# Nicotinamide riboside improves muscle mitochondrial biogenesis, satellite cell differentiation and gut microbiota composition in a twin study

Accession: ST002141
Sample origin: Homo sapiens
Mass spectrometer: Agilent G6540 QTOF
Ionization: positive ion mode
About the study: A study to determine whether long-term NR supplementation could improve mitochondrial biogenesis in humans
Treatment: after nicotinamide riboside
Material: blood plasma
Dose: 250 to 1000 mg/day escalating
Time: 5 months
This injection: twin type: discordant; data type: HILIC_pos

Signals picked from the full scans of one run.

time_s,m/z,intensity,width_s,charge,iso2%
739,110.060,4.0e2,15,-,-
740,283.284,4.2e2,8,-,-
740,201.103,4.2e2,16,-,-
741,394.315,3.9e2,6,-,-
741,268.139,3.9e2,5,-,-
741,123.054,4.9e2,9,-,-
741,716.546,4.8e2,11,-,-
741,252.203,4.4e2,5,-,-
742,224.178,5.2e2,10,-,-
742,454.370,4.4e2,5,-,-
742,313.331,4.4e2,7,-,-
742,74.096,4.3e2,23,-,-
743,410.345,5.4e2,6,-,-
744,209.163,7.4e2,7,-,-
744,319.282,5.9e2,10,-,-
744,498.408,4.3e2,4,-,-
744,213.142,8.5e2,10,-,-
745,672.516,4.5e2,3,-,-
745,283.174,6.5e2,9,-,-
745,125.070,4.8e2,7,-,-
745,196.152,4.5e2,10,-,-
746,319.287,4.2e2,4,-,-
746,111.056,4.1e2,8,-,-
747,421.354,5.5e2,8,-,-
747,244.261,4.6e2,4,-,-
